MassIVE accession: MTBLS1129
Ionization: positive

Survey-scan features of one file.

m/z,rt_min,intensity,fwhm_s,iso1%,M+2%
124.087,2.91,3.4e3,11,-,-
520.333,2.91,1.8e4,2,26,-
525.285,2.91,1.2e4,2,25,-
423.259,2.91,7.5e3,2,36,-
176.554,2.91,4.7e3,6,-,-
583.795,2.91,4.5e3,3,-,-
445.011,2.91,4.1e3,2,-,-
302.207,2.92,1.1e4,2,-,-
272.933,2.92,8.7e3,7,-,-
236.999,2.92,5.9e3,9,-,-
539.288,2.92,5.8e3,2,-,-
572.817,2.92,3.4e3,2,-,-
628.347,2.93,1.7e4,2,-,-
480.746,2.93,1.0e4,3,-,-
304.210,2.93,6.9e3,2,-,-
603.995,2.93,5.6e3,2,-,-
640.324,2.93,5.0e3,3,103,-
282.907,2.93,3.8e3,15,-,-
604.322,2.93,1.7e4,2,96,-
471.762,2.93,1.5e4,2,-,-
480.495,2.93,9.2e3,2,64,-
564.823,2.93,9.1e3,3,40,-
443.872,2.93,9.1e3,2,95,-
419.719,2.93,4.8e3,2,-,-
389.198,2.94,4.0e3,2,58,-
515.949,2.94,3.7e3,3,-,-
365.513,2.94,3.4e3,2,61,-
621.834,2.94,1.7e4,3,76,-
661.316,2.94,9.2e3,3,71,-
309.924,2.94,6.9e3,2,-,-
143.117,2.94,4.2e3,2,-,-
413.560,2.94,3.9e3,2,-,-
333.163,2.94,3.6e3,2,-,-
664.326,2.94,3.5e3,1,-,-
448.209,2.95,1.8e4,2,79,-
412.887,2.95,1.6e4,2,68,-
618.826,2.95,1.2e4,2,66,-
661.322,2.95,1.0e4,3,64,-
343.542,2.95,8.7e3,2,67,-
629.819,2.95,7.1e3,3,-,-
579.924,2.95,7.1e3,2,84,-
171.113,2.95,6.1e3,2,-,-
653.337,2.95,4.9e3,3,53,-
310.170,2.95,4.3e3,2,-,-
435.444,2.95,4.2e3,2,-,-
400.447,2.95,3.9e3,1,44,-
435.198,2.95,3.8e3,2,-,-
515.960,2.95,3.8e3,3,-,-
434.216,2.95,3.7e3,3,-,-
495.221,2.95,3.5e3,2,74,-
413.227,2.95,1.1e4,3,-,-
537.800,2.95,6.4e3,2,-,-
671.808,2.95,5.5e3,2,106,-
503.770,2.95,4.5e3,2,-,-
433.971,2.95,3.4e3,3,67,-
239.966,2.96,8.5e3,36,-,-
167.549,2.96,5.7e3,54,-,-
236.073,2.97,4.0e3,8,-,-
564.358,2.97,1.4e4,2,-,-
569.314,2.97,9.2e3,2,-,-
609.117,2.97,5.2e3,2,-,-
574.809,2.98,1.2e4,2,64,-
609.312,2.98,4.1e3,3,-,-
608.920,2.98,3.7e3,2,-,-
628.330,2.98,4.3e3,2,-,-
543.351,2.98,3.7e3,2,-,-
523.931,2.98,3.6e3,2,-,-
459.983,2.99,1.5e4,2,-,-
468.717,2.99,8.9e3,2,54,-
624.617,2.99,5.4e3,2,110,-
917.442,2.99,3.9e3,1,114,-
495.785,3.00,7.3e3,2,-,-
553.300,3.00,1.3e4,1,57,-
680.357,3.00,3.6e3,2,69,-
524.253,3.01,3.7e3,2,-,-
596.798,3.01,1.0e4,2,66,-
809.432,3.01,7.8e3,2,103,-
552.606,3.01,6.0e3,2,118,-
511.270,3.01,3.8e3,2,77,-
677.033,3.01,3.7e3,3,-,-
783.359,3.01,3.6e3,3,-,-
318.876,3.02,1.6e4,2,-,-
188.919,3.02,1.5e4,2,-,-
120.079,3.02,8.9e3,2,-,-
273.955,3.02,8.3e3,10,-,-
259.989,3.02,7.6e3,3,-,-
507.775,3.02,9.4e3,2,64,-
508.024,3.02,8.7e3,3,-,-
496.613,3.02,7.4e3,2,60,-
482.550,3.02,7.2e3,2,53,-
361.914,3.02,5.7e3,2,-,-
236.070,3.02,3.8e3,4,-,-
783.857,3.03,6.6e3,2,62,-
692.384,3.03,4.6e3,2,103,-
605.821,3.03,3.4e3,2,85,-
409.535,3.03,1.0e4,2,73,-
627.796,3.03,6.6e3,3,-,-
613.797,3.03,5.6e3,2,-,-
566.596,3.03,4.6e3,2,-,-
761.382,3.03,4.5e3,3,50,-
425.199,3.03,4.3e3,2,-,-
425.453,3.03,3.9e3,1,-,-
554.949,3.03,3.5e3,2,-,-
553.950,3.04,2.1e4,2,87,-
554.617,3.04,9.0e3,2,-,-
608.384,3.04,9.0e3,2,-,-
236.999,3.04,6.2e3,6,-,-
498.229,3.04,5.6e3,2,-,-
613.340,3.04,5.5e3,1,-,-
830.417,3.04,4.6e3,2,101,-
616.800,3.04,4.3e3,2,-,-
692.629,3.04,4.2e3,3,-,-
274.137,3.04,4.5e3,2,-,-
665.349,3.05,4.5e3,2,-,-
457.008,3.05,4.8e3,2,54,-
532.916,3.05,3.5e3,2,-,-
520.268,3.06,1.7e4,2,76,-
779.894,3.06,4.4e3,1,64,-
399.943,3.06,3.9e3,2,-,-
540.043,3.06,1.8e4,2,33,-
719.383,3.06,5.6e3,3,106,-
689.111,3.06,4.4e3,2,-,-
689.509,3.06,4.0e3,2,-,-
720.049,3.06,3.8e3,3,-,-
480.887,3.06,3.6e3,2,-,-
539.794,3.07,1.3e4,3,17,-
272.933,3.07,9.3e3,5,-,-
701.859,3.07,8.2e3,2,81,-
531.500,3.07,5.8e3,2,-,-
664.129,3.07,5.3e3,2,60,-
531.700,3.07,4.9e3,2,-,-
664.372,3.07,4.8e3,2,-,-
282.903,3.07,3.5e3,6,-,-
861.134,3.07,3.4e3,2,89,-
126.991,3.08,5.6e3,4,-,-
481.230,3.08,5.4e3,2,77,-
531.312,3.08,4.7e3,2,-,-
558.615,3.08,4.1e3,2,57,-
627.981,3.08,5.1e3,2,-,-
436.254,3.09,1.3e4,2,-,-
757.104,3.09,8.8e3,2,-,-
436.762,3.09,6.3e3,2,-,-
605.683,3.09,6.1e3,2,-,-
605.884,3.09,5.8e3,2,-,-
491.258,3.09,4.2e3,2,62,-
104.008,3.09,3.8e3,75,-,-
536.247,3.09,3.7e3,3,-,-
556.994,3.09,1.1e4,3,92,-
756.853,3.09,8.8e3,2,68,-
595.316,3.09,8.7e3,3,75,-
652.412,3.09,6.6e3,2,-,-
756.606,3.09,4.9e3,1,-,-
606.084,3.09,4.6e3,2,-,-
326.066,3.09,4.5e3,2,-,-
675.101,3.10,3.6e3,2,-,-
539.298,3.10,7.0e3,2,79,-
443.010,3.10,5.5e3,2,-,-
442.761,3.10,4.6e3,2,65,-
423.904,3.10,3.4e3,2,-,-
402.930,3.11,8.4e3,2,-,-
401.274,3.11,5.9e3,2,-,-
348.172,3.11,5.2e3,1,-,-
726.338,3.11,2.3e4,2,81,-
243.206,3.11,1.8e4,2,-,-
536.569,3.11,1.7e4,2,94,-
402.682,3.11,1.1e4,2,48,-
497.213,3.11,7.3e3,2,88,-
651.328,3.11,5.0e3,3,82,-
878.771,3.11,3.7e3,2,160,-
481.749,3.12,4.3e3,2,72,-
326.823,3.12,1.7e4,2,-,-
327.162,3.12,1.0e4,3,31,-
680.357,3.12,8.6e3,3,37,-
451.216,3.12,7.0e3,2,-,-
941.519,3.12,3.7e3,2,-,-
470.983,3.12,3.6e3,1,-,-
239.966,3.13,9.0e3,8,-,-
185.114,3.13,5.1e3,4,-,-
126.990,3.13,5.0e3,3,-,-
237.002,3.13,5.6e3,2,-,-
696.430,3.14,3.9e3,2,-,-
273.166,3.14,1.6e4,3,14,-
713.687,3.14,1.2e4,2,116,-
561.305,3.14,9.4e3,2,35,-
713.425,3.14,6.3e3,2,-,-
559.349,3.14,5.4e3,2,-,-
147.035,3.14,5.0e3,18,-,-
692.867,3.14,4.3e3,2,35,-
357.214,3.14,3.5e3,2,-,-
255.945,3.15,1.5e4,26,-,-
543.262,3.15,8.2e3,2,-,-
968.911,3.15,6.9e3,2,83,-
916.370,3.15,4.0e3,2,-,-
173.929,3.15,3.5e3,227,-,-
904.886,3.16,1.9e4,2,85,-
711.031,3.16,1.9e4,2,109,-
616.243,3.16,1.5e4,2,87,-
495.601,3.16,1.3e4,3,89,-
217.107,3.16,8.8e3,4,-,-
723.671,3.16,7.8e3,3,103,-
